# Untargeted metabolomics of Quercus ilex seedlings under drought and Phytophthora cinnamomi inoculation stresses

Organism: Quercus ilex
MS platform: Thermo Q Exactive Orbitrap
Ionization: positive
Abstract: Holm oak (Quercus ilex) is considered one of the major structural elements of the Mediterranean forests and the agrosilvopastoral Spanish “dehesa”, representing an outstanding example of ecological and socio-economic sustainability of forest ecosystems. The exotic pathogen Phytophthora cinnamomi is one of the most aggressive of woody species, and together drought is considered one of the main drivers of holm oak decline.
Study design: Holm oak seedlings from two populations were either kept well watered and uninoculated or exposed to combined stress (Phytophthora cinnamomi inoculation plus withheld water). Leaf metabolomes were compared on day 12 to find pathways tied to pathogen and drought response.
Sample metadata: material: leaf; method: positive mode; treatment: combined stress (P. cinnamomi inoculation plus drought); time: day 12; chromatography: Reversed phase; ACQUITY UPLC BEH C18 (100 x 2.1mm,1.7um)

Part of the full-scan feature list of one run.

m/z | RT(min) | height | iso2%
223.0937 | 4.32 | 4.0e6 | -
391.1571 | 4.32 | 3.1e6 | -
317.1210 | 4.32 | 2.5e6 | -
389.1778 | 4.32 | 1.9e6 | -
378.1178 | 4.32 | 1.8e6 | -
379.1382 | 4.32 | 1.7e6 | -
481.1673 | 4.32 | 1.3e6 | -
453.1362 | 4.34 | 3.7e6 | -
93.0697 | 4.34 | 2.8e6 | -
305.1017 | 4.34 | 1.3e6 | -
422.2379 | 4.34 | 1.3e6 | -
183.1377 | 4.34 | 1.2e6 | -
390.1542 | 4.34 | 1.1e6 | -
209.1146 | 4.35 | 7.9e6 | -
335.1333 | 4.35 | 6.7e6 | -
145.0857 | 4.35 | 5.5e6 | -
349.1489 | 4.35 | 5.1e6 | -
439.1229 | 4.35 | 4.3e6 | -
199.0599 | 4.35 | 3.6e6 | -
151.1115 | 4.35 | 3.0e6 | -
147.0438 | 4.35 | 2.6e6 | -
191.0911 | 4.35 | 2.2e6 | -
427.1933 | 4.35 | 1.8e6 | -
373.1829 | 4.35 | 1.8e6 | -
391.0996 | 4.35 | 1.7e6 | -
129.0908 | 4.35 | 1.6e6 | -
195.0987 | 4.35 | 1.5e6 | -
309.0965 | 4.35 | 1.3e6 | -
257.0805 | 4.35 | 1.2e6 | -
523.2004 | 4.35 | 1.2e6 | -
363.1435 | 4.36 | 3.2e6 | -
565.1886 | 4.36 | 2.9e6 | -
165.0544 | 4.36 | 2.6e6 | -
211.0964 | 4.36 | 1.8e6 | -
181.0858 | 4.36 | 1.7e6 | -
219.1013 | 4.36 | 1.7e6 | -
131.0490 | 4.36 | 1.5e6 | -
358.2697 | 4.36 | 1.5e6 | -
291.0472 | 4.36 | 1.4e6 | -
289.0704 | 4.38 | 8.9e6 | -
471.0190 | 4.38 | 5.8e6 | -
199.0963 | 4.38 | 4.0e6 | -
339.1660 | 4.38 | 2.9e6 | -
271.0598 | 4.38 | 1.8e6 | -
221.0781 | 4.38 | 1.7e6 | -
197.0807 | 4.38 | 1.6e6 | -
436.1232 | 4.38 | 1.6e6 | -
473.1048 | 4.38 | 1.2e6 | -
365.1339 | 4.38 | 1.2e6 | -
380.2151 | 4.38 | 1.1e6 | -
113.0595 | 4.38 | 1.1e6 | -
489.1937 | 4.38 | 1.0e6 | -
482.1658 | 4.38 | 1.0e6 | -
493.0006 | 4.38 | 9.4e5 | -
222.0759 | 4.39 | 9.1e6 | -
439.1805 | 4.39 | 6.3e6 | -
219.1225 | 4.39 | 5.6e6 | -
406.1104 | 4.39 | 3.5e6 | -
248.0726 | 4.39 | 3.3e6 | -
502.2488 | 4.39 | 3.0e6 | -
426.2329 | 4.39 | 2.0e6 | -
183.1014 | 4.39 | 1.8e6 | -
213.1120 | 4.39 | 1.6e6 | -
249.1330 | 4.39 | 1.3e6 | -
176.0704 | 4.39 | 1.1e6 | -
111.0803 | 4.39 | 1.1e6 | -
434.0865 | 4.39 | 9.9e5 | -
495.1470 | 4.39 | 9.4e5 | -
465.1268 | 4.39 | 9.4e5 | -
449.1624 | 4.41 | 6.8e6 | -
153.1272 | 4.41 | 5.3e6 | -
193.1222 | 4.41 | 3.6e6 | -
223.1326 | 4.41 | 3.0e6 | -
205.1222 | 4.41 | 2.8e6 | -
211.1301 | 4.41 | 2.2e6 | -
506.2228 | 4.41 | 2.1e6 | -
327.2010 | 4.41 | 1.0e6 | -
123.0439 | 4.42 | 9.5e6 | -
347.1310 | 4.42 | 5.6e6 | -
227.1638 | 4.42 | 5.6e6 | -
163.0751 | 4.42 | 5.1e6 | -
191.1428 | 4.42 | 4.9e6 | -
227.1249 | 4.42 | 3.9e6 | -
203.0676 | 4.42 | 3.9e6 | -
511.1780 | 4.42 | 3.7e6 | -
129.0544 | 4.42 | 3.5e6 | -
121.1010 | 4.42 | 3.4e6 | -
342.1755 | 4.42 | 3.1e6 | -
371.1669 | 4.42 | 3.0e6 | -
201.0520 | 4.42 | 2.9e6 | -
349.1830 | 4.42 | 2.7e6 | -
171.0987 | 4.42 | 2.5e6 | -
175.1479 | 4.42 | 2.5e6 | -
163.1479 | 4.42 | 2.3e6 | -
179.0700 | 4.42 | 2.3e6 | -
473.1988 | 4.42 | 2.2e6 | -
187.1326 | 4.42 | 2.1e6 | -
173.1322 | 4.42 | 2.1e6 | -
344.2275 | 4.42 | 2.0e6 | -
135.1166 | 4.42 | 1.9e6 | -
153.0908 | 4.42 | 1.8e6 | -
127.0752 | 4.42 | 1.8e6 | -
389.2165 | 4.42 | 1.8e6 | -
167.1428 | 4.42 | 1.5e6 | -
371.2059 | 4.42 | 1.4e6 | -
363.1069 | 4.42 | 1.4e6 | -
452.2848 | 4.42 | 1.3e6 | -
119.0854 | 4.42 | 1.2e6 | -
263.1252 | 4.42 | 1.1e6 | -
451.2168 | 4.42 | 9.7e5 | -
153.0544 | 4.43 | 7.9e6 | -
257.1380 | 4.43 | 4.0e6 | -
275.0910 | 4.43 | 3.9e6 | -
165.0909 | 4.43 | 2.8e6 | -
493.1598 | 4.43 | 1.6e6 | -
357.1152 | 4.43 | 1.2e6 | -
436.2172 | 4.43 | 1.0e6 | -
223.0939 | 4.45 | 5.4e6 | -
499.2015 | 4.45 | 3.5e6 | -
470.3695 | 4.45 | 2.7e6 | -
516.2281 | 4.45 | 2.4e6 | -
507.1680 | 4.45 | 1.5e6 | -
169.0857 | 4.46 | 3.6e6 | -
129.0908 | 4.46 | 2.5e6 | -
322.1734 | 4.46 | 2.5e6 | -
201.1120 | 4.46 | 2.3e6 | -
195.0988 | 4.46 | 2.1e6 | -
223.0598 | 4.46 | 1.6e6 | -
155.0701 | 4.46 | 1.2e6 | -
300.1916 | 4.46 | 1.2e6 | -
129.0544 | 4.47 | 3.2e6 | -
125.0387 | 4.47 | 3.0e6 | -
373.1829 | 4.47 | 2.8e6 | -
309.1418 | 4.47 | 1.9e6 | -
385.1464 | 4.47 | 1.2e6 | -
593.2013 | 4.47 | 1.2e6 | -
137.0596 | 4.49 | 5.2e6 | -
225.1094 | 4.49 | 3.1e6 | -
329.1204 | 4.49 | 2.6e6 | -
171.1015 | 4.49 | 2.4e6 | -
289.1279 | 4.49 | 2.2e6 | -
307.1385 | 4.49 | 1.9e6 | -
251.0887 | 4.49 | 1.8e6 | -
323.1098 | 4.49 | 1.6e6 | -
211.0963 | 4.49 | 1.5e6 | -
258.1334 | 4.49 | 1.2e6 | -
175.0752 | 4.49 | 1.2e6 | -
263.0888 | 4.49 | 1.1e6 | -
295.1021 | 4.49 | 9.9e5 | -
147.0439 | 4.50 | 6.0e6 | -
408.1285 | 4.50 | 4.4e6 | -
339.1072 | 4.50 | 2.7e6 | -
207.0988 | 4.50 | 2.4e6 | -
438.1026 | 4.50 | 1.5e6 | -
361.0893 | 4.50 | 1.5e6 | -
419.1520 | 4.50 | 1.3e6 | -
237.1092 | 4.50 | 1.1e6 | -
477.1726 | 4.50 | 1.1e6 | -
355.1021 | 4.50 | 1.1e6 | -
415.1571 | 4.50 | 9.2e5 | -
379.1360 | 4.52 | 8.9e6 | -
227.1251 | 4.52 | 5.9e6 | -
374.1804 | 4.52 | 5.0e6 | -
449.1625 | 4.52 | 4.6e6 | -
425.1413 | 4.52 | 4.5e6 | -
605.2198 | 4.52 | 4.0e6 | -
109.0647 | 4.52 | 3.5e6 | -
420.1861 | 4.52 | 3.4e6 | -
522.1973 | 4.52 | 2.1e6 | -
411.1258 | 4.52 | 1.9e6 | -
293.1469 | 4.52 | 1.8e6 | -
438.1389 | 4.52 | 1.4e6 | -
271.1650 | 4.52 | 1.3e6 | -
325.1731 | 4.52 | 1.3e6 | -
511.1781 | 4.52 | 1.3e6 | -
503.2095 | 4.52 | 1.2e6 | -
491.1519 | 4.52 | 9.8e5 | -
346.1494 | 4.53 | 9.4e6 | -
467.1519 | 4.53 | 3.3e6 | -
515.1868 | 4.53 | 3.1e6 | -
169.0494 | 4.53 | 3.0e6 | -
547.1417 | 4.53 | 2.1e6 | -
501.1938 | 4.53 | 1.8e6 | -
374.1597 | 4.53 | 1.3e6 | -
335.1234 | 4.53 | 1.1e6 | -
161.0595 | 4.53 | 1.1e6 | -
432.1653 | 4.53 | 1.0e6 | -
171.1377 | 4.53 | 1.0e6 | -
209.0443 | 4.54 | 2.8e6 | -
409.1112 | 4.54 | 1.5e6 | -
432.0920 | 4.54 | 1.1e6 | -
537.1780 | 4.54 | 1.0e6 | -
427.1934 | 4.54 | 9.7e5 | -
193.0859 | 4.56 | 5.9e6 | -
405.1363 | 4.56 | 4.6e6 | -
325.1390 | 4.56 | 2.8e6 | -
366.2119 | 4.56 | 1.8e6 | -
305.0653 | 4.56 | 1.5e6 | -
215.1254 | 4.56 | 1.2e6 | -
349.1852 | 4.56 | 1.2e6 | -
111.0803 | 4.56 | 1.0e6 | -
394.2432 | 4.56 | 1.0e6 | -
335.1333 | 4.57 | 8.9e6 | 3
145.0857 | 4.57 | 5.6e6 | -
349.1489 | 4.57 | 5.1e6 | 6
398.2016 | 4.57 | 4.7e6 | -
600.2644 | 4.57 | 2.8e6 | -
191.0911 | 4.57 | 2.5e6 | -
363.1434 | 4.57 | 2.1e6 | -
391.1382 | 4.57 | 2.0e6 | -
267.1224 | 4.57 | 1.8e6 | -
565.1887 | 4.57 | 1.7e6 | -
405.1727 | 4.57 | 1.1e6 | -
213.0755 | 4.57 | 1.1e6 | -
317.1228 | 4.57 | 9.6e5 | -
409.1828 | 4.58 | 8.8e6 | -
207.1378 | 4.58 | 5.8e6 | -
404.2274 | 4.58 | 3.4e6 | -
408.1285 | 4.58 | 3.0e6 | -
255.0804 | 4.58 | 1.6e6 | -
488.2333 | 4.58 | 1.6e6 | -
225.0756 | 4.58 | 1.2e6 | -
197.1172 | 4.58 | 1.2e6 | -
453.1963 | 4.58 | 1.1e6 | -
221.1533 | 4.58 | 9.4e5 | -
521.1835 | 4.60 | 7.6e6 | -
389.1777 | 4.60 | 3.1e6 | -
213.1120 | 4.60 | 2.3e6 | -
392.1910 | 4.60 | 1.8e6 | -
397.1465 | 4.60 | 1.7e6 | -
563.1542 | 4.60 | 1.6e6 | -
129.0544 | 4.61 | 3.3e6 | -
195.0987 | 4.61 | 2.2e6 | -
129.0908 | 4.61 | 1.3e6 | -
229.1796 | 4.62 | 8.7e6 | -
211.1302 | 4.62 | 7.3e6 | -
449.1624 | 4.62 | 4.9e6 | -
211.1690 | 4.62 | 4.7e6 | -
362.2410 | 4.62 | 2.8e6 | -
269.1720 | 4.62 | 1.7e6 | -
340.2591 | 4.62 | 1.7e6 | -
288.2167 | 4.64 | 7.6e6 | -
265.1408 | 4.64 | 6.4e6 | -
260.1854 | 4.64 | 5.7e6 | -
469.1675 | 4.64 | 5.5e6 | -
225.1092 | 4.64 | 3.0e6 | -
549.1939 | 4.64 | 2.8e6 | -
427.1568 | 4.64 | 2.5e6 | -
171.1014 | 4.64 | 2.2e6 | -
347.1485 | 4.64 | 2.0e6 | -
203.1276 | 4.64 | 1.3e6 | -
469.1314 | 4.64 | 1.3e6 | -
369.1515 | 4.64 | 1.2e6 | -
501.1936 | 4.65 | 7.2e6 | -
496.2382 | 4.65 | 3.2e6 | -
501.2168 | 4.65 | 1.5e6 | -
165.0908 | 4.67 | 7.4e6 | -
302.1958 | 4.67 | 6.7e6 | -
137.0595 | 4.67 | 5.9e6 | -
183.1013 | 4.67 | 2.9e6 | -
274.1646 | 4.67 | 2.5e6 | -
123.0438 | 4.67 | 2.3e6 | -
133.0646 | 4.67 | 2.3e6 | -
203.0675 | 4.67 | 1.5e6 | -
181.0857 | 4.67 | 1.4e6 | -
211.0963 | 4.67 | 1.3e6 | -
367.1359 | 4.67 | 1.1e6 | -
289.0815 | 4.68 | 9.1e6 | -
271.0709 | 4.68 | 3.5e6 | -
215.1250 | 4.68 | 3.1e6 | -
311.0633 | 4.68 | 2.2e6 | -
204.1592 | 4.68 | 1.7e6 | -
283.1149 | 4.68 | 1.1e6 | -
189.0883 | 4.68 | 1.0e6 | -
126.0911 | 4.69 | 3.3e6 | -
250.2009 | 4.69 | 3.1e6 | -
483.2065 | 4.69 | 1.4e6 | -
309.0964 | 4.69 | 9.4e5 | -
467.1517 | 4.71 | 7.7e6 | -
163.0751 | 4.71 | 5.4e6 | -
565.1886 | 4.71 | 5.0e6 | -
363.1433 | 4.71 | 4.6e6 | -
131.0490 | 4.71 | 3.5e6 | -
277.1043 | 4.71 | 2.6e6 | -
362.1229 | 4.71 | 2.4e6 | -
393.2089 | 4.71 | 2.3e6 | -
394.2308 | 4.71 | 2.2e6 | -
388.2535 | 4.71 | 2.1e6 | -
287.1388 | 4.71 | 1.1e6 | -
149.0959 | 4.72 | 4.0e6 | -
135.1166 | 4.72 | 2.9e6 | -
161.1322 | 4.72 | 2.1e6 | -
163.1115 | 4.72 | 2.1e6 | -
503.2095 | 4.72 | 1.9e6 | -
429.2089 | 4.72 | 1.4e6 | -
95.0853 | 4.72 | 1.4e6 | -
155.0701 | 4.72 | 1.2e6 | -
93.0697 | 4.72 | 9.7e5 | -
225.1094 | 4.73 | 8.4e6 | -
185.1170 | 4.73 | 7.9e6 | -
402.1654 | 4.73 | 7.2e6 | -
167.1064 | 4.73 | 5.1e6 | -
549.1939 | 4.73 | 2.7e6 | -
181.0492 | 4.73 | 2.3e6 | -
377.1452 | 4.73 | 2.0e6 | -
193.0493 | 4.73 | 1.9e6 | -
197.0806 | 4.73 | 1.9e6 | -
155.1064 | 4.73 | 1.6e6 | -
295.1149 | 4.73 | 1.5e6 | -
563.1730 | 4.73 | 1.4e6 | -
173.1170 | 4.73 | 1.3e6 | -
427.1572 | 4.73 | 1.1e6 | -
475.1782 | 4.73 | 9.7e5 | -
230.1747 | 4.73 | 9.1e5 | -
165.0544 | 4.75 | 9.3e6 | -
123.1166 | 4.75 | 7.0e6 | -
147.0438 | 4.75 | 6.9e6 | -
121.1010 | 4.75 | 6.3e6 | -
147.1166 | 4.75 | 5.2e6 | -
133.1010 | 4.75 | 5.0e6 | -
329.1270 | 4.75 | 4.2e6 | -
290.2322 | 4.75 | 4.1e6 | -
265.1425 | 4.75 | 4.0e6 | -
163.1478 | 4.75 | 3.9e6 | -
107.0853 | 4.75 | 3.8e6 | -
231.0648 | 4.75 | 3.6e6 | -
213.1118 | 4.75 | 3.6e6 | -
173.1323 | 4.75 | 3.1e6 | -
466.2277 | 4.75 | 2.8e6 | -
358.1491 | 4.75 | 2.6e6 | -
153.0908 | 4.75 | 2.4e6 | -
125.0959 | 4.75 | 2.4e6 | -
432.2586 | 4.75 | 2.3e6 | -
244.1904 | 4.75 | 2.1e6 | -
356.2539 | 4.75 | 2.1e6 | -
410.2620 | 4.75 | 1.9e6 | -
119.0854 | 4.75 | 1.7e6 | -
378.2358 | 4.75 | 1.7e6 | -
149.1323 | 4.75 | 1.7e6 | -
369.1903 | 4.75 | 1.6e6 | -
305.1355 | 4.75 | 1.5e6 | -
111.0802 | 4.75 | 1.5e6 | -
373.1467 | 4.75 | 1.4e6 | -
213.0771 | 4.75 | 1.4e6 | -
300.1803 | 4.75 | 1.2e6 | -
83.0853 | 4.75 | 1.2e6 | -
194.1173 | 4.75 | 1.2e6 | -
521.1833 | 4.75 | 1.2e6 | -
105.0697 | 4.75 | 1.2e6 | -
269.1357 | 4.75 | 9.2e5 | -
221.1533 | 4.76 | 9.2e6 | -
153.1272 | 4.76 | 7.3e6 | -
211.1300 | 4.76 | 6.7e6 | -
404.2274 | 4.76 | 6.3e6 | -
239.1638 | 4.76 | 2.7e6 | -
633.1079 | 4.76 | 2.6e6 | -
307.1383 | 4.76 | 1.9e6 | -
145.1010 | 4.76 | 1.8e6 | -
440.1123 | 4.76 | 1.8e6 | -
203.1276 | 4.76 | 1.6e6 | -
139.1115 | 4.76 | 1.5e6 | -
171.1166 | 4.76 | 1.4e6 | -
425.1413 | 4.76 | 1.3e6 | -
482.0923 | 4.76 | 1.1e6 | -
178.0860 | 4.76 | 9.4e5 | -
390.1155 | 4.77 | 6.0e6 | -
206.0810 | 4.77 | 4.7e6 | -
465.0657 | 4.77 | 4.3e6 | -
385.1600 | 4.77 | 3.9e6 | -
327.1434 | 4.77 | 3.1e6 | -
463.1423 | 4.77 | 2.7e6 | -
487.0477 | 4.77 | 1.7e6 | -
411.1618 | 4.77 | 1.1e6 | -
387.1621 | 4.77 | 9.4e5 | -
507.2042 | 4.79 | 6.0e6 | -
263.0887 | 4.79 | 3.2e6 | -
467.1519 | 4.79 | 3.1e6 | -
369.1515 | 4.79 | 2.5e6 | -
223.0963 | 4.79 | 2.0e6 | -
241.1067 | 4.79 | 1.5e6 | -
515.2095 | 4.79 | 1.0e6 | -
163.0387 | 4.80 | 2.9e6 | -
485.2222 | 4.80 | 1.4e6 | -
325.0890 | 4.80 | 1.1e6 | -
407.1444 | 4.81 | 3.6e6 | -
401.1590 | 4.81 | 3.1e6 | -
136.9894 | 4.81 | 1.6e6 | -
409.1103 | 4.81 | 1.4e6 | -
393.1518 | 4.81 | 1.1e6 | -
283.0810 | 4.81 | 1.1e6 | -
179.0700 | 4.83 | 9.0e6 | -
105.0333 | 4.83 | 8.9e6 | -
453.1961 | 4.83 | 5.4e6 | -
390.1390 | 4.83 | 5.3e6 | -
255.0804 | 4.83 | 4.0e6 | -
373.1125 | 4.83 | 3.3e6 | -
355.1019 | 4.83 | 3.1e6 | -
335.1332 | 4.83 | 2.9e6 | -
145.0856 | 4.83 | 2.1e6 | -
516.2645 | 4.83 | 1.8e6 | -
